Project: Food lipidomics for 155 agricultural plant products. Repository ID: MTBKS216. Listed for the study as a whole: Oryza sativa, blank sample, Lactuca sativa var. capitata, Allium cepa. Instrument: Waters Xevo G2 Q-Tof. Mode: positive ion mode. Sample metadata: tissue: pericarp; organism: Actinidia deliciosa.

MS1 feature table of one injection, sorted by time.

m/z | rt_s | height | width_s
749.616 | 421 | 4.5e2 | 3
714.503 | 422 | 8.6e2 | 2
801.676 | 422 | 7.2e2 | 4
766.636 | 422 | 4.5e2 | 2
171.146 | 422 | 6.7e2 | 2
749.662 | 422 | 6.4e2 | 1
873.577 | 422 | 8.9e2 | 2
392.284 | 422 | 3.7e2 | 3
199.170 | 422 | 3.3e2 | 6
409.386 | 422 | 3.3e2 | 1
139.126 | 422 | 3.1e2 | 3
190.960 | 423 | 5.4e2 | 4
877.739 | 423 | 3.0e2 | 2
766.647 | 423 | 1.0e3 | 3
207.159 | 423 | 3.0e2 | 2
171.150 | 423 | 5.0e2 | 1
125.108 | 423 | 4.6e2 | 10
147.924 | 423 | 4.0e2 | 2
768.681 | 423 | 3.5e2 | 1
1467.001 | 423 | 2.9e2 | 4
855.521 | 424 | 5.3e2 | 4
111.089 | 424 | 6.7e2 | 2
128.110 | 424 | 4.8e2 | 3
691.581 | 424 | 4.2e2 | 4
129.103 | 424 | 3.6e2 | 4
149.932 | 424 | 9.5e2 | 2
855.502 | 424 | 7.5e2 | 3
885.559 | 424 | 3.6e2 | 5
190.956 | 424 | 7.2e2 | 2
865.696 | 424 | 5.6e2 | 4
548.535 | 424 | 3.8e2 | 3
749.627 | 425 | 8.7e2 | 4
907.745 | 425 | 7.2e2 | 1
690.595 | 425 | 6.1e2 | 3
885.545 | 425 | 5.2e2 | 6
188.955 | 425 | 4.7e2 | 2
689.490 | 425 | 3.5e2 | 1
149.025 | 425 | 7.6e2 | 8
767.658 | 425 | 7.1e2 | 4
893.762 | 425 | 5.0e2 | 2
690.510 | 425 | 4.0e2 | 2
114.090 | 425 | 3.1e2 | 3
840.703 | 425 | 6.7e2 | 4
841.661 | 425 | 3.1e2 | 4
675.596 | 426 | 3.7e2 | 2
398.384 | 426 | 2.9e2 | 3
842.683 | 426 | 2.9e2 | 5
928.748 | 426 | 4.8e2 | 4
856.710 | 426 | 4.6e2 | 3
689.575 | 427 | 6.5e2 | 9
796.601 | 427 | 5.7e2 | 5
882.713 | 427 | 5.6e2 | 5
817.601 | 427 | 5.3e2 | 3
698.578 | 427 | 3.9e2 | 4
818.617 | 427 | 3.4e2 | 2
614.611 | 427 | 3.4e2 | 6
800.677 | 427 | 7.5e2 | 5
841.704 | 427 | 4.7e2 | 4
149.019 | 427 | 4.5e2 | 3
803.693 | 427 | 3.0e2 | 5
858.551 | 428 | 4.7e2 | 5
183.142 | 428 | 3.0e2 | 3
151.123 | 428 | 3.0e2 | 13
750.617 | 429 | 7.2e2 | 8
800.661 | 429 | 6.4e2 | 7
820.683 | 429 | 4.8e2 | 5
858.523 | 429 | 4.5e2 | 10
537.386 | 429 | 3.3e2 | 5
890.493 | 430 | 6.8e2 | 5
751.630 | 430 | 6.2e2 | 6
752.656 | 430 | 4.2e2 | 9
964.748 | 430 | 1.0e3 | 7
978.772 | 430 | 6.8e2 | 7
992.798 | 430 | 5.5e2 | 6
873.589 | 430 | 4.7e2 | 6
756.565 | 430 | 3.1e2 | 7
981.580 | 431 | 9.5e2 | 5
946.725 | 431 | 4.6e2 | 6
690.518 | 431 | 3.3e2 | 7
158.154 | 431 | 3.3e2 | 5
699.675 | 432 | 5.2e2 | 4
979.788 | 432 | 5.0e2 | 8
892.842 | 432 | 3.6e2 | 5
698.662 | 433 | 1.0e3 | 6
812.684 | 433 | 5.5e2 | 4
975.763 | 433 | 3.8e2 | 5
970.764 | 433 | 3.3e2 | 6
852.702 | 435 | 8.3e2 | 4
147.932 | 435 | 7.6e2 | 7
758.569 | 435 | 3.0e2 | 3
752.680 | 435 | 4.8e2 | 4
908.774 | 435 | 3.2e2 | 4
852.728 | 436 | 9.6e2 | 5
845.645 | 436 | 6.2e2 | 2
886.560 | 436 | 4.0e2 | 3
139.125 | 437 | 4.2e2 | 5
199.167 | 437 | 3.3e2 | 5
906.741 | 437 | 3.3e2 | 4
663.625 | 437 | 2.8e2 | 3
817.687 | 437 | 8.3e2 | 3
764.671 | 437 | 7.5e2 | 2
853.708 | 437 | 4.4e2 | 1
151.129 | 437 | 3.3e2 | 2
167.034 | 437 | 3.0e2 | 6
881.731 | 437 | 8.3e2 | 6
129.106 | 437 | 3.7e2 | 5
535.428 | 437 | 3.3e2 | 2
151.121 | 437 | 3.1e2 | 4
815.687 | 438 | 7.0e2 | 4
932.739 | 438 | 5.6e2 | 2
845.684 | 438 | 4.2e2 | 2
690.501 | 438 | 3.8e2 | 5
714.511 | 438 | 3.1e2 | 9
880.736 | 438 | 4.5e2 | 3
893.721 | 438 | 4.9e2 | 4
125.107 | 439 | 4.1e2 | 6
139.124 | 439 | 4.0e2 | 15
338.339 | 439 | 3.9e2 | 4
129.102 | 439 | 3.2e2 | 7
392.290 | 439 | 3.2e2 | 6
688.499 | 439 | 3.0e2 | 4
982.280 | 439 | 9.9e2 | 3
427.379 | 439 | 5.0e2 | 6
756.542 | 439 | 2.8e2 | 2
890.728 | 439 | 1.0e3 | 6
872.566 | 439 | 1.0e3 | 5
128.107 | 439 | 4.8e2 | 5
885.565 | 439 | 3.4e2 | 4
279.152 | 439 | 3.0e2 | 2
887.650 | 440 | 3.2e2 | 3
891.762 | 440 | 2.9e2 | 2
190.957 | 440 | 6.9e2 | 17
188.959 | 440 | 5.7e2 | 2
167.037 | 440 | 2.9e2 | 4
937.780 | 441 | 3.5e2 | 2
871.682 | 441 | 7.2e2 | 4
149.929 | 441 | 7.0e2 | 6
983.820 | 441 | 3.9e2 | 4
183.150 | 442 | 4.6e2 | 7
982.798 | 442 | 8.2e2 | 3
171.153 | 442 | 6.9e2 | 3
794.677 | 442 | 5.0e2 | 6
818.691 | 442 | 4.7e2 | 5
763.638 | 442 | 4.5e2 | 4
880.750 | 442 | 3.8e2 | 5
149.937 | 442 | 3.7e2 | 3
904.754 | 442 | 3.1e2 | 5
854.804 | 443 | 6.2e2 | 2
801.658 | 443 | 5.2e2 | 3
905.761 | 443 | 2.9e2 | 4
199.173 | 443 | 3.2e2 | 4
111.090 | 443 | 6.7e2 | 4
795.681 | 443 | 5.9e2 | 4
790.687 | 443 | 5.0e2 | 4
762.615 | 443 | 4.6e2 | 3
142.119 | 443 | 3.1e2 | 9
822.699 | 444 | 4.6e2 | 4
835.723 | 444 | 4.2e2 | 3
736.645 | 444 | 3.2e2 | 2
691.597 | 444 | 3.1e2 | 4
207.159 | 444 | 3.7e2 | 8
873.580 | 444 | 3.0e2 | 6
823.713 | 444 | 2.9e2 | 3
923.305 | 445 | 5.3e2 | 5
301.215 | 445 | 3.0e2 | 7
922.318 | 445 | 6.4e2 | 5
971.785 | 445 | 3.5e2 | 6
816.701 | 445 | 3.4e2 | 5
983.607 | 446 | 9.2e2 | 5
1010.864 | 446 | 5.8e2 | 7
976.783 | 446 | 5.6e2 | 6
295.226 | 446 | 4.2e2 | 7
921.326 | 446 | 4.1e2 | 5
822.737 | 447 | 9.2e2 | 6
937.768 | 447 | 9.0e2 | 5
980.788 | 447 | 7.1e2 | 4
802.685 | 447 | 6.8e2 | 11
972.778 | 447 | 5.0e2 | 6
994.830 | 447 | 3.9e2 | 9
876.712 | 447 | 3.4e2 | 6
1023.843 | 448 | 9.6e2 | 5
1022.855 | 448 | 9.3e2 | 9
409.384 | 448 | 9.1e2 | 7
1022.817 | 448 | 7.5e2 | 6
981.620 | 448 | 5.4e2 | 6
873.569 | 448 | 4.6e2 | 6
151.122 | 448 | 4.4e2 | 10
740.665 | 448 | 4.0e2 | 7
188.959 | 449 | 7.1e2 | 9
875.707 | 449 | 3.0e2 | 8
815.726 | 450 | 3.1e2 | 6
854.718 | 450 | 9.3e2 | 9
962.763 | 450 | 8.4e2 | 2
875.725 | 450 | 4.0e2 | 6
782.674 | 450 | 3.8e2 | 7
183.146 | 450 | 3.6e2 | 14
856.722 | 450 | 3.5e2 | 7
279.156 | 450 | 3.4e2 | 8
872.587 | 451 | 9.1e2 | 9
538.431 | 451 | 4.6e2 | 5
891.712 | 451 | 4.1e2 | 6
994.853 | 452 | 3.8e2 | 6
882.750 | 453 | 6.6e2 | 5
922.775 | 453 | 6.4e2 | 4
860.738 | 453 | 4.9e2 | 3
889.742 | 453 | 2.9e2 | 4
171.149 | 453 | 5.3e2 | 11
167.037 | 453 | 3.4e2 | 3
833.710 | 453 | 3.0e2 | 5
870.716 | 453 | 2.9e2 | 2
959.785 | 453 | 9.3e2 | 4
933.772 | 453 | 9.2e2 | 2
538.445 | 453 | 8.0e2 | 4
895.736 | 453 | 6.3e2 | 2
688.485 | 453 | 3.8e2 | 15
1036.856 | 453 | 3.7e2 | 2
149.027 | 453 | 9.1e2 | 2
883.752 | 453 | 6.9e2 | 2
884.759 | 453 | 6.8e2 | 3
823.660 | 454 | 4.7e2 | 2
802.695 | 454 | 4.3e2 | 3
946.770 | 454 | 3.7e2 | 4
1010.841 | 454 | 3.4e2 | 2
846.739 | 454 | 6.8e2 | 2
890.709 | 454 | 5.1e2 | 2
710.629 | 454 | 3.0e2 | 2
820.704 | 454 | 1.0e3 | 5
909.777 | 454 | 6.1e2 | 1
932.778 | 454 | 5.2e2 | 2
860.749 | 454 | 5.2e2 | 3
631.593 | 454 | 4.3e2 | 2
128.105 | 454 | 3.7e2 | 3
746.673 | 454 | 3.0e2 | 6
935.788 | 455 | 4.0e2 | 2
654.626 | 455 | 3.1e2 | 3
795.498 | 455 | 2.9e2 | 1
613.564 | 455 | 3.3e2 | 2
139.124 | 455 | 3.3e2 | 2
766.685 | 455 | 6.4e2 | 7
427.376 | 455 | 6.0e2 | 3
908.771 | 455 | 3.9e2 | 5
706.631 | 455 | 3.2e2 | 2
671.605 | 455 | 2.8e2 | 3
169.133 | 455 | 8.6e2 | 15
149.931 | 455 | 7.7e2 | 6
754.694 | 455 | 4.7e2 | 2
672.618 | 455 | 4.4e2 | 2
207.158 | 455 | 3.0e2 | 2
984.797 | 456 | 5.5e2 | 1
631.567 | 456 | 4.7e2 | 3
755.717 | 456 | 3.5e2 | 3
125.109 | 456 | 3.3e2 | 4
842.710 | 456 | 9.0e2 | 1
158.151 | 456 | 4.3e2 | 2
882.740 | 456 | 8.3e2 | 4
631.579 | 456 | 5.1e2 | 3
756.557 | 456 | 3.8e2 | 1
890.726 | 456 | 3.6e2 | 4
959.763 | 456 | 3.5e2 | 3
873.568 | 456 | 3.1e2 | 1
802.679 | 457 | 4.2e2 | 3
871.545 | 457 | 8.5e2 | 4
893.742 | 457 | 5.8e2 | 3
114.091 | 457 | 5.6e2 | 2
688.492 | 457 | 4.9e2 | 5
137.109 | 457 | 4.3e2 | 3
922.780 | 457 | 3.9e2 | 2
708.617 | 457 | 4.5e2 | 2
891.737 | 457 | 4.1e2 | 2
427.383 | 457 | 4.0e2 | 8
885.541 | 457 | 3.4e2 | 4
697.461 | 457 | 3.1e2 | 2
947.786 | 458 | 5.7e2 | 2
906.776 | 458 | 4.2e2 | 6
804.699 | 458 | 4.1e2 | 5
129.102 | 458 | 3.6e2 | 6
731.647 | 458 | 3.3e2 | 4
747.616 | 458 | 3.3e2 | 6
716.523 | 458 | 3.0e2 | 3
768.704 | 458 | 2.9e2 | 6
792.703 | 458 | 6.7e2 | 2
943.772 | 458 | 6.7e2 | 3
754.708 | 458 | 4.7e2 | 3
768.737 | 458 | 3.8e2 | 3
873.595 | 458 | 3.6e2 | 3
727.714 | 459 | 8.1e2 | 5
907.759 | 459 | 7.4e2 | 4
668.598 | 459 | 5.8e2 | 8
151.121 | 459 | 5.2e2 | 5
188.960 | 459 | 5.1e2 | 9
764.636 | 459 | 5.0e2 | 8
338.341 | 459 | 3.0e2 | 5
817.684 | 459 | 1.0e3 | 7
998.837 | 459 | 8.2e2 | 6
654.615 | 459 | 3.9e2 | 8
125.105 | 459 | 3.2e2 | 7
924.758 | 460 | 7.8e2 | 6
803.692 | 460 | 6.8e2 | 5
985.825 | 460 | 6.4e2 | 7
925.786 | 460 | 5.7e2 | 7
799.660 | 460 | 5.3e2 | 7
737.659 | 460 | 5.3e2 | 6
942.758 | 460 | 3.9e2 | 8
970.802 | 460 | 3.3e2 | 8
942.796 | 461 | 5.8e2 | 5
890.651 | 461 | 4.3e2 | 7
956.796 | 461 | 3.1e2 | 3
792.746 | 461 | 3.0e2 | 3
722.637 | 461 | 2.9e2 | 5
1054.288 | 462 | 9.6e2 | 5
535.428 | 462 | 6.0e2 | 5
983.607 | 462 | 4.0e2 | 6
953.796 | 462 | 3.5e2 | 5
815.691 | 463 | 6.0e2 | 5
969.792 | 463 | 4.1e2 | 6
183.151 | 463 | 4.1e2 | 8
878.708 | 463 | 3.3e2 | 4
982.804 | 464 | 8.2e2 | 7
188.956 | 464 | 7.9e2 | 10
916.699 | 464 | 4.3e2 | 8
951.806 | 465 | 6.4e2 | 9
780.699 | 465 | 5.7e2 | 12
863.751 | 465 | 3.2e2 | 5
966.817 | 465 | 3.2e2 | 8
950.778 | 466 | 8.6e2 | 9
994.326 | 466 | 7.9e2 | 5
856.747 | 466 | 7.7e2 | 10
656.604 | 466 | 6.9e2 | 7
863.718 | 466 | 8.5e2 | 7
857.734 | 466 | 3.9e2 | 6
994.350 | 467 | 6.5e2 | 3
970.597 | 467 | 5.4e2 | 4
714.504 | 467 | 5.2e2 | 3
301.216 | 467 | 4.0e2 | 6
128.108 | 467 | 4.0e2 | 6
581.442 | 467 | 3.2e2 | 10
149.931 | 468 | 1.0e3 | 11
969.572 | 468 | 6.9e2 | 3
197.083 | 468 | 6.2e2 | 4
801.675 | 468 | 3.7e2 | 3
169.135 | 469 | 8.0e2 | 19
1000.803 | 469 | 6.7e2 | 9
995.858 | 469 | 8.7e2 | 5
190.959 | 469 | 8.6e2 | 18
170.133 | 469 | 7.8e2 | 10
848.757 | 469 | 5.5e2 | 4
864.695 | 469 | 5.0e2 | 6
924.793 | 469 | 4.8e2 | 3
860.751 | 469 | 4.1e2 | 4
1036.890 | 469 | 3.8e2 | 5
114.094 | 469 | 3.3e2 | 2
1022.891 | 469 | 3.1e2 | 9
926.736 | 470 | 3.2e2 | 2
823.712 | 471 | 5.3e2 | 7
807.710 | 471 | 6.7e2 | 4
716.538 | 471 | 5.5e2 | 3
770.659 | 471 | 4.6e2 | 5
887.794 | 471 | 3.2e2 | 5
772.615 | 472 | 1.0e3 | 6
780.660 | 472 | 9.6e2 | 4
923.796 | 472 | 6.7e2 | 5
885.781 | 473 | 5.6e2 | 4
810.736 | 473 | 4.8e2 | 2
949.786 | 473 | 3.9e2 | 2
392.288 | 473 | 3.4e2 | 4
807.674 | 473 | 1.0e3 | 5
806.716 | 473 | 6.0e2 | 6
768.714 | 474 | 8.7e2 | 5
709.632 | 474 | 7.2e2 | 5
167.035 | 474 | 5.5e2 | 4
833.721 | 475 | 5.1e2 | 7
946.772 | 475 | 3.0e2 | 5
183.147 | 476 | 7.0e2 | 5
139.123 | 476 | 5.2e2 | 6
118.084 | 476 | 4.7e2 | 3
987.848 | 477 | 7.5e2 | 7
1023.914 | 477 | 3.7e2 | 6
171.144 | 477 | 3.4e2 | 5
1001.815 | 477 | 3.3e2 | 8
688.501 | 477 | 2.8e2 | 10
914.815 | 477 | 8.0e2 | 7
944.791 | 477 | 6.9e2 | 7
892.686 | 477 | 6.6e2 | 5
942.797 | 477 | 5.1e2 | 7
893.752 | 477 | 4.6e2 | 7
698.646 | 478 | 9.8e2 | 5
944.816 | 478 | 5.0e2 | 6
800.670 | 479 | 8.3e2 | 6
832.726 | 479 | 6.6e2 | 5
415.318 | 479 | 6.4e2 | 6
968.820 | 479 | 5.2e2 | 9
653.591 | 479 | 4.5e2 | 3
207.159 | 479 | 4.0e2 | 6
894.729 | 479 | 3.8e2 | 6
427.370 | 479 | 3.0e2 | 4
941.828 | 480 | 8.5e2 | 6
952.831 | 480 | 7.6e2 | 5
813.665 | 480 | 5.8e2 | 5
926.779 | 480 | 4.7e2 | 4
954.815 | 480 | 3.6e2 | 10
